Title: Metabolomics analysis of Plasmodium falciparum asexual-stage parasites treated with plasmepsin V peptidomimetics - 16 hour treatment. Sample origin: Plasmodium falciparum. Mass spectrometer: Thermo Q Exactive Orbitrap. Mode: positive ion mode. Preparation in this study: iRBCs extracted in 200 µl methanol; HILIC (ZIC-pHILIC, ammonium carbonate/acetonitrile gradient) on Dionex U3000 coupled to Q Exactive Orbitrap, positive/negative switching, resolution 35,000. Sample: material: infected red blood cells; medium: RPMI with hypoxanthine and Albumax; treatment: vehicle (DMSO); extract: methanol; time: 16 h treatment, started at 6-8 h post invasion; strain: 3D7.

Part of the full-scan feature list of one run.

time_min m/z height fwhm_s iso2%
16.46 172.985 2.0e5 5 -
16.46 251.164 7.7e4 14 -
16.46 538.744 6.5e4 37 -
16.46 209.069 4.8e4 4 -
16.46 677.656 4.5e4 6 -
16.46 632.649 4.1e4 21 -
16.46 631.652 3.9e4 4 -
16.47 152.055 9.2e4 7 -
16.47 876.568 5.3e4 18 -
16.47 340.327 5.2e4 26 -
16.47 813.582 4.0e4 20 -
16.49 476.743 7.2e4 23 -
16.49 340.191 4.4e4 26 -
16.49 440.787 4.3e4 16 -
16.49 210.941 4.2e4 12 -
16.50 870.306 5.6e4 18 -
16.50 158.154 4.6e4 12 -
16.50 752.586 4.3e4 11 -
16.52 327.008 5.7e4 17 -
16.54 712.631 1.1e5 41 -
16.54 378.785 5.4e4 42 -
16.54 370.754 3.8e4 21 -
16.55 550.678 5.2e4 40 -
16.55 340.180 4.8e4 16 -
16.57 871.309 3.7e4 6 -
16.59 908.262 5.4e4 18 -
16.59 887.332 4.4e4 20 -
16.60 291.130 3.7e4 10 -
16.63 605.018 1.0e5 14 -
16.63 342.265 4.9e4 5 -
16.65 676.657 6.6e4 38 -
16.65 582.675 4.4e4 6 -
16.67 405.009 6.8e4 16 -
16.68 584.088 2.1e5 15 -
16.68 302.898 4.9e4 5 -
16.68 304.161 4.9e4 13 -
16.70 642.972 4.4e4 14 -
16.70 838.609 4.0e4 18 -
16.78 340.189 7.4e4 8 -
16.78 340.339 5.3e4 7 -
16.78 462.348 4.2e4 10 -
16.78 212.116 3.9e4 36 -
16.80 360.237 4.8e4 11 -
16.81 280.689 5.4e4 21 -
16.81 277.730 3.8e4 7 -
16.83 387.247 3.8e4 8 -
16.85 302.565 5.6e4 16 -
16.86 372.544 2.8e5 14 -
16.86 413.790 6.4e4 25 -
16.86 745.084 5.8e4 15 -
16.88 337.171 1.0e5 14 -
16.88 227.152 5.3e4 13 -
16.88 782.034 4.7e4 11 -
16.88 123.055 4.1e4 10 -
16.91 622.033 4.3e4 14 -
16.93 744.081 2.0e5 15 -
16.93 100.112 9.8e4 118 -
16.93 261.037 9.2e4 16 -
16.93 131.118 4.3e4 17 -
16.95 340.315 4.7e4 14 -
16.98 278.063 1.2e5 16 -
17.00 298.993 1.3e5 14 -
17.00 336.948 9.3e4 17 -
17.00 277.103 4.7e4 9 -
17.00 414.736 4.3e4 20 -
17.01 225.016 6.0e4 12 -
17.01 243.026 4.6e4 16 -
17.01 265.886 4.0e4 6 -
17.03 472.880 4.6e4 9 -
17.05 213.178 4.0e4 5 -
17.06 427.094 1.2e5 13 -
17.06 465.050 5.9e4 11 -
17.06 227.129 4.3e4 9 -
17.06 163.075 4.0e4 8 -
17.08 250.843 8.0e4 41 -
17.08 203.052 6.8e4 12 -
17.08 332.789 5.4e4 36 -
17.09 194.084 4.9e4 16 -
17.11 400.244 4.5e4 9 -
17.13 374.155 1.3e5 15 -
17.13 340.293 4.7e4 17 -
17.14 398.826 3.7e4 6 -
17.16 94.929 2.0e5 14 -
17.16 160.901 9.0e4 43 -
17.16 216.868 4.0e4 27 -
17.18 230.186 4.2e4 17 -
17.18 375.159 3.8e4 12 -
17.20 113.107 8.5e4 27 -
17.21 194.877 1.1e5 64 -
17.21 302.565 5.0e4 6 -
17.21 286.819 4.6e4 8 -
17.21 176.894 4.6e4 9 -
17.21 239.139 4.3e4 15 -
17.23 340.326 7.0e4 12 -
17.23 453.277 6.5e4 67 -
17.23 1032.360 6.5e4 13 -
17.23 227.151 5.8e4 14 -
17.23 212.074 5.7e4 190 -
17.23 212.128 5.1e4 9 -
17.23 150.026 4.7e4 22 -
17.23 381.078 4.3e4 29 -
17.24 525.196 6.4e4 14 -
17.24 870.307 4.8e4 5 -
17.26 252.962 1.1e5 14 -
17.26 199.033 4.2e4 11 -
17.28 159.040 1.1e5 13 -
17.28 1049.386 8.1e4 16 -
17.28 222.109 7.3e4 12 -
17.28 349.766 5.2e4 13 -
17.28 462.193 5.1e4 7 -
17.28 227.212 4.3e4 12 -
17.29 100.112 1.1e5 263 -
17.29 194.032 8.8e4 13 -
17.29 227.217 6.1e4 6 -
17.29 151.096 5.8e4 7 -
17.31 554.640 6.2e4 10 -
17.31 227.199 5.6e4 22 -
17.31 175.119 5.4e4 14 -
17.33 128.070 3.9e4 13 -
17.33 212.068 3.9e4 8 -
17.34 209.068 1.3e5 28 -
17.34 599.401 5.5e4 16 -
17.34 1050.387 5.4e4 10 -
17.34 260.053 4.4e4 10 -
17.34 191.139 4.2e4 8 -
17.34 328.054 3.9e4 11 -
17.36 340.081 2.7e5 13 -
17.36 485.279 4.8e4 13 -
17.36 415.991 3.8e4 10 -
17.38 1054.339 4.3e4 10 -
17.38 221.042 3.8e4 17 -
17.39 1070.315 4.3e5 11 27
17.39 104.070 7.2e4 50 -
17.39 212.116 5.4e4 112 -
17.39 340.315 4.9e4 9 -
17.39 910.265 4.3e4 6 -
17.39 269.194 3.8e4 17 -
17.41 484.275 2.0e5 17 -
17.41 727.023 1.8e5 15 30
17.41 378.036 1.5e5 12 10
17.41 333.146 8.2e4 22 -
17.41 711.048 7.4e4 15 -
17.41 738.049 5.2e4 6 -
17.41 341.083 3.9e4 9 -
17.42 689.067 2.6e5 16 -
17.42 346.046 2.5e5 14 18
17.42 240.170 4.8e4 15 -
17.42 789.041 4.6e4 11 -
17.44 673.095 1.2e5 15 -
17.44 749.083 8.9e4 14 -
17.44 204.006 6.2e4 14 -
17.44 132.102 4.4e4 16 -
17.44 327.008 4.2e4 25 -
17.46 635.139 2.6e5 13 17
17.46 484.116 2.0e5 12 9
17.46 908.262 1.8e5 13 -
17.46 308.583 1.0e5 11 -
17.46 824.995 6.9e4 17 -
17.46 670.085 5.4e4 6 -
17.46 383.216 5.2e4 17 -
17.46 174.087 4.6e4 7 -
17.46 212.068 4.6e4 8 -
17.46 177.091 4.4e4 8 -
17.46 538.127 4.3e4 9 -
17.46 309.094 4.2e4 19 -
17.46 215.094 4.1e4 6 -
17.47 787.043 1.4e5 15 -
17.47 298.570 4.2e4 6 -
17.49 508.002 1.7e5 83 -
17.49 691.066 7.2e4 15 -
17.49 123.055 3.9e4 6 -
17.51 347.166 1.8e5 11 -
17.51 326.056 9.8e4 16 -
17.51 340.189 5.1e4 7 -
17.51 498.401 4.8e4 16 -
17.51 357.116 4.0e4 5 -
17.52 205.118 8.9e4 15 -
17.52 243.074 6.5e4 9 -
17.52 771.067 4.8e4 7 -
17.54 319.160 1.1e5 18 -
17.54 462.349 4.4e4 12 -
17.54 272.233 3.9e4 14 -
17.54 244.201 3.8e4 29 -
17.54 332.257 3.7e4 3 -
17.56 277.730 4.6e4 7 -
17.56 204.027 3.7e4 14 -
17.57 187.000 1.2e5 23 -
17.57 545.955 5.2e4 35 -
17.59 234.077 7.0e4 76 -
17.59 88.075 4.2e4 16 -
17.61 224.956 6.4e4 17 -
17.69 97.991 1.4e5 39 -
17.69 112.931 4.5e4 40 -
17.71 230.853 6.5e4 26 -
17.71 213.177 4.5e4 10 -
17.74 196.877 6.2e4 34 -
17.76 195.065 5.5e4 55 -
17.76 351.249 4.9e4 12 -
17.76 234.869 4.1e4 14 -
17.77 262.140 4.4e4 15 -
